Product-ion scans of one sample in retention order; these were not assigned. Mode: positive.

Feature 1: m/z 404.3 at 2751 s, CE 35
151.1;1000
191.0;545
133.1;274
135.2;246
341.2;231
192.1;68
209.3;65
342.3;50
121.2;43
152.2;41

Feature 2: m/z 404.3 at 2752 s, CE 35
151.0;1000
191.1;533
133.0;330
135.1;283
341.1;215
192.2;62
209.2;54

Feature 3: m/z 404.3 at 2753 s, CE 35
151.0;1000
191.0;566
133.1;283
135.1;266
341.2;233
192.0;78
209.2;77
152.1;56
121.2;50
342.3;43

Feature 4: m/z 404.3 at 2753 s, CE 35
151.0;1000
191.0;561
133.1;291
135.1;282
341.2;231
209.2;64
152.0;59
192.1;54
149.1;53
121.0;49

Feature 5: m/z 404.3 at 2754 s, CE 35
151.0;1000
191.0;465
135.0;292
133.0;286
341.2;250
209.3;74
152.0;59
253.2;53
149.1;48
192.1;43

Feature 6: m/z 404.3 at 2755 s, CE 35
151.1;1000
191.0;587
133.0;294
341.2;259
135.1;254
209.2;64
192.1;51
253.3;48
149.1;43

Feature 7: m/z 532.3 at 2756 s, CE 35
497.2;1000
353.2;843
514.8;306
335.3;105
261.3;96
243.2;46

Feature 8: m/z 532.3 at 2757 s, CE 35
497.2;1000
353.1;874
514.9;260
261.2;109
335.4;109
514.1;60
243.2;57

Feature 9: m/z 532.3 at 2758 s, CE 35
497.2;1000
353.3;819
514.9;240
335.2;116
261.3;103
514.2;73
243.3;61
352.7;59

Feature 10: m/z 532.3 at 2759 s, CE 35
497.2;1000
353.1;817
514.8;285
335.3;136
261.2;97
243.2;51

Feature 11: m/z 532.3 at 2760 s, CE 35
497.2;1000
353.3;801
515.0;238
335.3;133
261.2;118
514.3;64
352.7;61
243.3;44

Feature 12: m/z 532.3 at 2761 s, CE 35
497.2;1000
353.1;896
515.0;272
335.4;124
261.3;90
514.2;88
243.3;47

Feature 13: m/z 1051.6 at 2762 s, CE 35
537.3;1000
791.7;680
534.6;211
792.7;150
535.7;73

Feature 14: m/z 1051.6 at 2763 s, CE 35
537.4;1000
791.5;496
792.3;491
534.6;264
535.4;144

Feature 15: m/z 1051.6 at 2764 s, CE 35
537.3;1000
791.5;376
792.4;344
534.6;169
535.3;52

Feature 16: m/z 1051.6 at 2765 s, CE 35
792.3;1000
537.3;941
791.5;815
534.6;553
535.4;187

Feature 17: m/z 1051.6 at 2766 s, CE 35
537.4;1000
792.4;446
791.5;413
534.6;301
535.5;93

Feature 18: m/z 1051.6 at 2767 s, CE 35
537.3;1000
792.3;332
791.5;227
534.7;202
535.3;79
793.3;43

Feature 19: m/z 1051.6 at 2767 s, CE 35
537.3;1000
792.5;302
791.6;251
534.6;189
535.4;72

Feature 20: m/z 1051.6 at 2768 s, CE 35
537.3;1000
791.5;369
792.3;357
534.6;166
535.5;86

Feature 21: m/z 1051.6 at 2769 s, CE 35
537.3;1000
791.9;641
534.6;240
792.8;152
535.5;130
791.0;77

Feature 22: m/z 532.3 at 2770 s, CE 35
497.2;1000
353.2;928
515.0;263
335.2;140
261.2;91
514.2;74
243.2;54

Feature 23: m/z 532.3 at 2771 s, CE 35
497.3;1000
353.2;893
515.0;285
261.2;120
335.3;116
514.1;55
243.2;43

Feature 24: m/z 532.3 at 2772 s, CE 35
497.2;1000
353.1;792
514.9;266
335.4;117
261.2;116
514.1;65
243.3;50

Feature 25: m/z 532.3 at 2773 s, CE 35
497.2;1000
353.2;893
514.9;326
335.3;133
261.2;112
243.3;50

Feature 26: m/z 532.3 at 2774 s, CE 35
497.2;1000
353.2;863
514.9;294
335.3;112
261.2;101
243.3;49

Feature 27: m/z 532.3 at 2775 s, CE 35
497.3;1000
353.2;851
514.8;317
335.3;134
261.2;102
243.3;63

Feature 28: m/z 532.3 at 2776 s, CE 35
497.2;1000
353.1;805
514.8;325
335.3;107
261.2;81

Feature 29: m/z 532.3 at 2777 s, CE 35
497.2;1000
353.2;894
514.9;306
335.2;121
261.3;87
243.2;46

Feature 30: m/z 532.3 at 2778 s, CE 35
497.2;1000
353.2;858
515.0;262
335.3;130
514.4;110
261.3;102
243.3;63

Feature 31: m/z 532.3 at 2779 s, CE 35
497.2;1000
353.2;786
514.9;349
335.3;104
261.3;97
243.3;50

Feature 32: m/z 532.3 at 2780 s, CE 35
497.2;1000
353.1;814
514.9;388
335.3;121
261.2;99
243.2;62
514.0;42

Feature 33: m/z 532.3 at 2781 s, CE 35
497.2;1000
353.2;828
515.0;402
335.4;118
261.2;89
514.1;84
243.3;57

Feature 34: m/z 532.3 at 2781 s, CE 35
497.2;1000
353.2;873
515.1;406
514.4;167
335.3;119
261.3;88
243.3;49

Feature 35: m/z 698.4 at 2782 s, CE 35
357.1;1000
501.3;805
518.9;574
663.2;474
680.7;280
339.3;238
537.3;98
518.0;67
679.1;48
680.0;47

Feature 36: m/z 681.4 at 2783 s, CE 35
357.2;1000
501.4;441
339.3;294
634.4;237
662.7;210
663.4;200
538.4;196
537.3;142
661.5;131
633.6;105

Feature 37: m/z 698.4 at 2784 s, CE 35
357.1;1000
501.2;824
518.8;518
663.2;462
680.6;337
339.2;245
518.2;150
537.3;115
516.9;53
679.2;46

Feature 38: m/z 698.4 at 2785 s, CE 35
357.2;1000
501.2;619
518.9;585
663.2;447
680.7;331
339.4;243
518.0;134
537.3;91
650.6;59
265.1;57

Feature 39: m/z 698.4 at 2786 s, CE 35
357.1;1000
501.3;668
518.8;546
663.2;384
680.8;264
339.2;242
537.5;148
265.3;64
517.8;63
662.5;49

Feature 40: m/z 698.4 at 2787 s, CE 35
357.2;1000
501.3;906
518.7;634
663.3;499
680.6;361
537.3;279
339.3;232
518.0;136
679.4;81
661.9;75

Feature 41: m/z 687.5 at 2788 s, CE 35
575.4;1000
574.5;658
573.5;396
317.4;66

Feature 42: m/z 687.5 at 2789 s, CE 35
575.4;1000
574.5;744
573.4;605
317.3;69
668.2;44

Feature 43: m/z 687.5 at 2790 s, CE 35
575.5;1000
574.4;646
573.5;439
317.3;63

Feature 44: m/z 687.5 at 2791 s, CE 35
575.4;1000
574.4;778
573.4;524
317.2;66

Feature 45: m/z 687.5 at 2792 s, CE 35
575.4;1000
574.4;522
573.3;381
317.2;44

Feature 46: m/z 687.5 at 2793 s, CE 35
575.4;1000
574.4;628
573.4;491
317.3;57

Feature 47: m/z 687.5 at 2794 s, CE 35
575.4;1000
574.4;678
573.4;440
317.3;49

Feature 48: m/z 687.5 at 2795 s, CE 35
575.4;1000
574.5;647
573.4;517
317.4;58

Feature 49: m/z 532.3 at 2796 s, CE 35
353.2;1000
515.0;525
497.2;345
261.1;154
335.3;139
514.3;68
243.2;56

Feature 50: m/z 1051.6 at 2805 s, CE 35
537.3;1000
792.0;402
534.6;171
791.3;110
792.8;102
535.3;60

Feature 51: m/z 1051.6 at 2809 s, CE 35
537.3;1000
792.4;155
791.6;128
534.6;87
535.5;44

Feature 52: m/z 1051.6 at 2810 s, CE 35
537.3;1000
792.3;998
791.5;717
534.7;530
535.6;236
536.7;88
793.4;79

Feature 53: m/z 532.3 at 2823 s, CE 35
353.2;1000
515.0;537
497.2;177
261.2;149
335.3;111
243.3;63
514.2;63

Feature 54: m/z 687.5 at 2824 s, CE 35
575.5;1000
574.5;567
573.4;336

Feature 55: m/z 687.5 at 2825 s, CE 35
575.4;1000
574.4;676
573.4;421
317.3;66

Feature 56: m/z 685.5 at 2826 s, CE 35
573.4;1000
317.3;64
429.1;54
667.2;45

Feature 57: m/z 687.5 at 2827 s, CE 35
575.4;1000
574.4;729
573.4;438
317.3;55

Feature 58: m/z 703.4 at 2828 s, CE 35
541.4;1000
542.4;267
573.5;223
685.1;163
574.6;79

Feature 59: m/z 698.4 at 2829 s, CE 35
357.2;1000
518.8;416
339.2;368
518.2;139
663.2;111
501.2;104
680.7;74
265.2;60

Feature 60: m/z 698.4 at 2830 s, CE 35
357.1;1000
518.8;504
339.2;398
663.2;95
501.3;84
517.8;68
680.6;63
265.2;54

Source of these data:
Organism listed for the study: Arabidopsis thaliana
Acquired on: LTQ-FT (Thermo Fisher Scientific)
Sample: organism: Arabidopsis thaliana; ecotype: T87; tissue: culture cell
Dataset: Arabidopsis thaliana T87 culture cell metabolite analysis
Accession: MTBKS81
